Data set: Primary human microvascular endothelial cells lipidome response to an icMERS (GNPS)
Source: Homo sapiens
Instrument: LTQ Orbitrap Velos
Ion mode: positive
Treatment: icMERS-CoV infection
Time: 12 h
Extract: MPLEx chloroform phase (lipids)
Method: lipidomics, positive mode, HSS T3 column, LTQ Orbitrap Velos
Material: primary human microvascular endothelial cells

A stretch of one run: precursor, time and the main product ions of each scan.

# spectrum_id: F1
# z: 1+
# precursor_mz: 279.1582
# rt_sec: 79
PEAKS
(205.038,999)  (261.214,215)  (149.138,166)  (221.090,42)
(243.204,31)  (233.137,25)  (167.057,23)  (177.137,20)
(219.005,20)  (223.240,19)  (251.207,19)  (151.131,16)
(122.068,15)  (207.219,14)  (235.072,14)  (199.187,13)
(237.034,12)  (109.125,11)  (262.155,11)

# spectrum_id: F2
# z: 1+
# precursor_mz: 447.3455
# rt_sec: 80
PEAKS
(141.156,999)  (289.160,917)  (307.239,379)  (85.055,268)
(288.345,215)  (149.024,188)  (430.219,157)  (431.210,138)
(428.959,107)  (387.081,80)  (389.164,57)  (402.249,57)
(349.002,54)  (405.879,46)  (403.077,45)  (140.077,43)
(305.321,38)  (432.164,35)  (384.154,31)  (167.151,31)
(187.201,28)  (165.111,25)  (286.684,25)  (301.241,25)
(281.100,24)  (313.303,23)  (262.210,22)  (260.759,20)

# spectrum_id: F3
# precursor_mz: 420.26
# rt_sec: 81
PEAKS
(403.238,999)  (357.232,489)  (402.146,269)  (375.393,237)
(384.871,201)  (374.697,194)  (290.150,188)  (113.062,182)
(99.137,151)  (97.128,139)  (157.203,137)  (243.065,129)
(123.157,120)  (364.176,110)  (376.978,102)  (153.132,91)
(179.125,90)  (316.137,88)  (307.153,87)  (226.996,82)
(115.061,80)  (262.217,80)  (346.124,77)  (121.047,76)
(232.183,71)  (149.082,67)  (183.081,64)  (141.028,63)

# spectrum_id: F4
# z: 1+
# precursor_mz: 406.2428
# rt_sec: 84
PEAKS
(276.188,999)  (389.116,846)  (343.237,579)  (388.294,575)
(361.319,384)  (157.132,199)  (115.155,199)  (97.114,198)
(187.117,179)  (371.164,152)  (332.241,146)  (251.237,144)
(201.137,138)  (216.061,136)  (321.100,119)  (331.141,107)
(329.176,106)  (137.098,105)  (219.195,102)  (111.148,100)
(125.036,92)  (127.018,91)  (244.267,85)  (376.862,79)
(203.089,75)  (304.233,74)  (363.272,72)  (123.118,70)

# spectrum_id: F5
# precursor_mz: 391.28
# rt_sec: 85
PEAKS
(148.999,999)  (279.242,752)  (373.165,260)  (261.188,199)
(374.231,171)  (167.066,166)  (71.097,129)  (346.348,114)
(345.301,63)  (331.066,62)  (333.279,62)  (306.347,49)
(347.135,43)  (375.144,43)  (223.203,43)  (294.220,38)
(251.078,35)  (185.064,29)  (195.092,26)  (331.882,26)
(260.058,26)  (263.200,26)  (207.151,24)  (356.255,22)
(155.173,22)  (355.288,21)  (157.088,20)  (293.017,20)

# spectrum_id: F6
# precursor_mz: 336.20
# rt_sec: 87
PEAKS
(319.334,999)  (300.202,262)  (273.298,246)  (276.292,231)
(285.250,228)  (131.116,219)  (97.136,194)  (278.257,189)
(125.167,153)  (163.105,124)  (107.979,119)  (107.133,97)
(222.249,92)  (308.356,91)  (291.001,89)  (294.004,88)
(114.039,84)  (257.945,82)  (299.258,81)  (146.193,78)
(251.016,75)  (121.092,75)  (272.010,74)  (157.195,70)
(249.104,66)  (262.287,60)  (132.097,45)  (240.111,45)

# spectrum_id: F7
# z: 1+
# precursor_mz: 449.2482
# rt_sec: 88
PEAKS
(433.387,999)  (432.471,962)  (387.270,401)  (405.200,361)
(169.068,280)  (320.113,272)  (428.764,172)  (353.127,165)
(123.165,154)  (111.061,149)  (278.234,145)  (373.408,144)
(406.145,139)  (204.116,136)  (365.729,135)  (414.859,134)
(101.121,130)  (109.111,115)  (261.086,112)  (143.043,112)
(97.116,106)  (262.180,105)  (404.269,104)  (329.288,104)
(268.316,100)  (129.074,91)  (222.124,88)  (303.349,88)

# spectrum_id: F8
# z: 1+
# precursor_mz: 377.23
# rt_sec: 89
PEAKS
(359.275,999)  (360.176,774)  (317.321,328)  (277.061,217)
(251.281,208)  (333.285,199)  (341.864,170)  (247.194,163)
(331.198,149)  (275.038,140)  (158.180,130)  (332.255,129)
(318.139,127)  (299.286,127)  (273.051,124)  (245.234,112)
(123.157,110)  (261.189,100)  (246.287,95)  (169.100,94)
(179.131,86)  (141.160,86)  (146.967,83)  (335.896,81)
(315.046,71)  (300.215,70)  (342.740,68)  (271.111,68)

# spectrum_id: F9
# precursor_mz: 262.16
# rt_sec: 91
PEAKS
(245.127,999)  (227.152,328)  (217.234,70)  (218.021,62)
(150.100,59)  (185.047,57)  (113.083,52)  (221.256,40)
(218.959,40)  (202.883,40)  (153.126,39)  (119.154,34)
(165.016,31)  (216.027,29)  (168.912,28)  (128.854,18)
(205.061,17)  (164.162,17)  (156.100,16)  (199.072,14)
(99.009,14)  (235.891,13)  (157.120,12)  (151.056,12)
(221.930,11)  (163.067,11)

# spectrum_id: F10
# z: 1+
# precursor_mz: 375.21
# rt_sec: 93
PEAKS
(357.404,999)  (358.329,854)  (347.416,350)  (330.373,347)
(316.287,259)  (331.173,236)  (293.226,236)  (340.195,227)
(314.875,192)  (286.938,161)  (272.104,135)  (300.042,129)
(271.307,129)  (145.059,127)  (321.166,121)  (276.951,118)
(348.124,117)  (295.177,108)  (345.256,107)  (185.235,105)
(136.108,101)  (316.999,101)  (263.316,99)  (339.050,98)
(226.032,95)  (355.160,95)  (298.212,93)  (332.869,92)

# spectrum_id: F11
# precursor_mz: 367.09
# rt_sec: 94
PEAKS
(308.979,999)  (349.378,382)  (340.080,374)  (307.369,178)
(348.740,112)  (350.375,98)  (323.149,95)  (237.173,60)
(321.160,55)  (331.331,44)  (293.224,44)  (243.202,36)
(167.203,36)  (220.246,34)  (332.205,33)  (199.128,33)
(235.036,32)  (263.241,31)  (207.261,30)  (225.111,29)
(265.211,29)  (133.085,28)  (153.042,24)  (111.132,21)
(341.040,21)  (304.180,21)  (295.175,20)  (236.239,20)

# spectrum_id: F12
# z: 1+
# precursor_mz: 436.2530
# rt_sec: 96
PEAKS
(419.231,999)  (391.242,908)  (418.156,523)  (157.111,245)
(373.361,239)  (97.116,237)  (375.725,209)  (400.187,205)
(123.080,182)  (401.290,156)  (395.045,154)  (99.027,150)
(377.188,125)  (307.077,116)  (362.248,115)  (355.120,115)
(246.151,112)  (273.267,110)  (171.147,105)  (165.108,99)
(115.070,98)  (409.102,97)  (113.128,93)  (232.201,92)
(143.087,91)  (125.089,89)  (155.147,85)  (372.405,85)

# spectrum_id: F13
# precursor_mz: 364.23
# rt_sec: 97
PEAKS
(346.237,999)  (347.238,582)  (115.107,463)  (301.175,316)
(304.058,260)  (321.103,247)  (97.118,233)  (169.153,201)
(157.096,200)  (110.946,193)  (113.085,192)  (259.273,177)
(319.339,160)  (251.042,152)  (203.096,140)  (261.078,128)
(291.706,115)  (282.871,104)  (292.808,104)  (329.393,98)
(95.117,98)  (263.089,88)  (205.108,88)  (184.953,83)
(99.035,81)  (192.125,74)  (124.096,71)  (145.102,69)

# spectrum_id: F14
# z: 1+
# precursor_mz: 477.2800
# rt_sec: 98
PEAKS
(459.212,999)  (460.144,535)  (433.058,399)  (419.344,298)
(137.129,227)  (417.293,197)  (415.350,163)  (329.270,162)
(406.895,162)  (400.285,161)  (291.338,158)  (414.253,153)
(379.218,149)  (333.394,149)  (377.133,148)  (139.104,130)
(357.287,125)  (303.239,121)  (403.174,113)  (353.071,106)
(393.953,100)  (211.210,96)  (179.076,88)  (426.240,85)
(461.697,82)  (345.192,76)  (283.253,75)  (401.207,74)

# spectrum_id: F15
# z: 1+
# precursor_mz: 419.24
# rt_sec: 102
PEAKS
(401.307,999)  (402.247,807)  (374.426,760)  (359.124,690)
(275.130,624)  (345.094,447)  (382.997,443)  (356.229,347)
(293.240,323)  (127.169,303)  (384.129,279)  (399.793,243)
(378.835,227)  (155.197,158)  (331.397,156)  (363.219,152)
(317.162,137)  (389.312,131)  (251.183,119)  (393.996,114)
(197.097,111)  (392.862,108)  (181.170,107)  (334.020,106)
(296.190,101)  (233.217,98)  (281.103,93)  (334.933,85)

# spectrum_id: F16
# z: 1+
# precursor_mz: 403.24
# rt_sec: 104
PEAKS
(385.230,999)  (386.259,418)  (358.205,396)  (343.148,265)
(311.337,264)  (329.201,227)  (283.326,194)  (347.148,175)
(273.044,172)  (361.225,155)  (271.152,155)  (367.226,145)
(255.100,141)  (345.017,133)  (285.138,132)  (305.011,119)
(363.092,117)  (371.403,105)  (239.144,103)  (357.361,93)
(303.080,92)  (359.205,91)  (264.025,87)  (355.437,85)
(199.080,81)  (209.091,81)  (327.314,76)  (340.299,72)

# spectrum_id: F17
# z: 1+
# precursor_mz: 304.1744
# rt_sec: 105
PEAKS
(287.281,999)  (241.232,177)  (268.962,139)  (259.278,115)
(99.123,108)  (258.293,107)  (111.053,101)  (263.059,81)
(260.737,79)  (284.836,60)  (244.136,57)  (215.024,54)
(227.209,48)  (169.219,45)  (213.187,42)  (195.173,40)
(68.982,39)  (124.992,39)  (211.269,38)  (94.125,36)
(133.046,35)  (138.122,33)  (100.064,30)  (271.937,27)
(163.183,26)  (222.818,25)  (275.020,24)  (229.071,23)

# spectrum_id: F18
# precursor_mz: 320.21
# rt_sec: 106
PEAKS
(303.194,999)  (285.105,261)  (275.090,238)  (257.154,136)
(114.993,115)  (159.036,110)  (97.071,98)  (173.132,97)
(195.128,97)  (227.280,94)  (274.337,86)  (109.122,85)
(261.237,78)  (111.144,77)  (278.923,76)  (101.129,73)
(157.149,69)  (267.137,68)  (183.233,54)  (229.235,50)
(220.754,48)  (276.110,44)  (215.095,42)  (96.099,41)
(175.074,35)  (169.003,35)  (249.277,35)  (106.897,35)

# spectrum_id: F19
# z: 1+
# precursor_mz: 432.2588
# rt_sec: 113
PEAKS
(416.215,999)  (415.002,759)  (275.165,572)  (289.188,407)
(292.865,323)  (322.958,282)  (388.121,279)  (335.121,272)
(370.194,264)  (320.878,246)  (387.288,200)  (389.937,197)
(345.191,188)  (375.212,168)  (313.083,156)  (127.094,147)
(424.153,145)  (398.214,135)  (113.092,133)  (123.114,125)
(376.182,118)  (357.213,113)  (253.178,108)  (211.211,107)
(332.967,107)  (374.106,95)  (358.176,95)  (149.065,94)

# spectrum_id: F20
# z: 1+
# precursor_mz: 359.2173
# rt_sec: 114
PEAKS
(341.315,999)  (323.258,599)  (314.360,573)  (296.225,398)
(261.157,369)  (271.188,356)  (260.305,322)  (249.003,320)
(301.130,308)  (177.002,273)  (115.015,247)  (298.970,242)
(342.149,233)  (255.209,190)  (316.006,188)  (320.914,178)
(289.042,177)  (283.317,173)  (165.142,170)  (213.273,155)
(216.156,150)  (153.995,144)  (160.988,130)  (324.221,129)
(226.047,128)  (164.191,123)  (113.029,116)  (303.323,115)

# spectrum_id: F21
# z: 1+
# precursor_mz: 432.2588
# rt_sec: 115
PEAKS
(415.285,999)  (414.464,306)  (397.130,230)  (387.114,224)
(351.250,126)  (302.239,125)  (157.132,124)  (322.943,109)
(113.135,107)  (171.186,106)  (369.224,100)  (123.163,92)
(388.029,87)  (335.067,83)  (327.287,80)  (320.958,80)
(389.094,77)  (139.144,70)  (416.151,57)  (167.037,56)
(145.147,53)  (191.202,49)  (181.101,47)  (329.228,46)
(127.158,46)  (183.162,45)  (97.047,44)  (390.815,43)

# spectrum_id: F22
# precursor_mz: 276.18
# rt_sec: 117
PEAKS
(259.166,999)  (241.090,495)  (258.116,209)  (234.924,160)
(234.170,54)  (216.193,47)  (205.150,47)  (169.176,37)
(187.111,37)  (115.154,36)  (171.190,35)  (249.833,34)
(153.185,32)  (202.204,31)  (231.208,30)  (233.115,29)
(197.071,29)  (272.181,25)  (259.817,23)  (218.178,21)
(220.199,20)  (246.057,20)  (155.162,18)  (145.011,17)
(125.076,14)  (225.203,14)  (199.215,13)

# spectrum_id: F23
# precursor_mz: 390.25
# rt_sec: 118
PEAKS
(373.212,999)  (345.204,643)  (327.238,292)  (169.111,259)
(355.270,251)  (260.287,200)  (329.987,195)  (99.090,176)
(97.130,135)  (113.094,124)  (311.062,116)  (330.954,108)
(161.175,95)  (115.114,89)  (199.150,87)  (375.307,76)
(227.092,71)  (335.131,70)  (271.062,67)  (243.282,66)
(111.111,66)  (287.297,54)  (312.922,52)  (245.267,52)
(331.957,50)  (126.876,49)  (362.200,47)  (162.104,43)

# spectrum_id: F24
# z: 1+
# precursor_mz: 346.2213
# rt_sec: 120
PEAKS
(329.157,999)  (328.234,323)  (301.275,305)  (113.152,124)
(270.989,111)  (295.219,107)  (283.104,90)  (318.158,90)
(233.258,69)  (311.196,55)  (129.162,50)  (246.944,47)
(157.107,46)  (300.156,42)  (201.199,35)  (258.034,34)
(303.015,33)  (99.031,29)  (224.271,27)  (141.170,25)
(234.120,24)  (323.865,24)  (95.092,23)  (155.103,22)
(163.176,21)  (288.810,21)  (183.201,20)  (218.105,20)

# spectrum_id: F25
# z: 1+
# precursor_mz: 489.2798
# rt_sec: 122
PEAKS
(471.308,999)  (472.263,590)  (359.056,334)  (331.742,259)
(445.035,248)  (431.357,239)  (480.834,221)  (429.065,219)
(355.377,217)  (391.133,200)  (453.007,186)  (239.076,156)
(444.317,151)  (241.266,147)  (454.267,142)  (121.065,138)
(329.108,138)  (269.248,137)  (380.274,136)  (415.295,134)
(250.294,133)  (392.237,132)  (287.114,130)  (267.116,128)
(460.898,120)  (362.228,118)  (422.919,118)  (404.065,114)

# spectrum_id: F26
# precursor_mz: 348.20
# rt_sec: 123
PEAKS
(331.304,999)  (313.234,838)  (285.296,579)  (303.177,432)
(235.185,369)  (288.320,298)  (113.126,286)  (120.975,277)
(273.213,232)  (301.889,207)  (136.958,203)  (185.127,158)
(99.127,136)  (321.353,134)  (290.057,132)  (277.256,119)
(292.167,118)  (111.090,115)  (216.198,115)  (147.092,108)
(269.053,106)  (201.149,100)  (155.187,91)  (207.034,90)
(163.074,85)  (212.203,84)  (331.911,83)  (181.104,79)

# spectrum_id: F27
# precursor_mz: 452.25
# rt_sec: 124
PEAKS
(434.228,999)  (435.061,659)  (99.092,563)  (391.771,355)
(284.184,334)  (417.174,332)  (407.187,331)  (324.189,255)
(366.913,227)  (364.948,220)  (403.139,216)  (279.076,206)
(113.134,194)  (221.046,192)  (385.289,184)  (394.195,174)
(379.195,152)  (123.083,151)  (153.136,150)  (218.012,150)
(217.066,149)  (395.031,149)  (233.001,147)  (409.105,141)
(206.232,139)  (257.175,137)  (409.966,127)  (115.079,126)

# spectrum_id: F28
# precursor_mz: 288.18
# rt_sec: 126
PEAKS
(106.142,999)  (271.100,743)  (227.255,263)  (88.096,227)
(270.143,222)  (123.127,171)  (243.226,140)  (253.169,116)
(97.111,87)  (121.142,82)  (211.119,69)  (203.135,64)
(139.080,55)  (151.083,52)  (175.197,50)  (225.192,50)
(153.147,46)  (137.165,45)  (125.112,41)  (200.256,39)
(158.133,38)  (244.825,29)  (217.106,27)  (129.048,27)
(133.127,23)  (279.175,22)  (244.004,20)  (135.102,20)

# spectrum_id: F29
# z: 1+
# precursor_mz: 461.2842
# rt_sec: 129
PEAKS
(444.196,999)  (443.235,983)  (289.169,431)  (402.764,367)
(426.093,359)  (401.151,325)  (303.092,303)  (307.284,296)
(255.208,234)  (416.382,231)  (155.130,189)  (149.009,156)
(349.407,151)  (99.139,148)  (113.076,139)  (358.227,138)
(321.139,138)  (347.343,137)  (153.065,134)  (425.226,134)
(396.813,130)  (275.188,129)  (374.277,125)  (363.172,123)
(398.914,119)  (269.109,116)  (183.086,116)  (379.020,107)

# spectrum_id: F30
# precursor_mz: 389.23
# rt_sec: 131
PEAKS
(371.119,999)  (372.168,972)  (258.959,228)  (326.218,201)
(343.229,190)  (317.292,185)  (257.096,183)  (291.003,140)
(315.184,130)  (353.041,119)  (253.017,118)  (362.369,116)
(358.348,102)  (271.185,99)  (261.150,97)  (305.328,97)
(352.008,88)  (170.108,85)  (347.235,77)  (141.110,77)
(211.129,76)  (329.259,75)  (346.430,72)  (348.789,70)
(353.873,66)  (361.432,65)  (225.225,63)  (207.153,63)
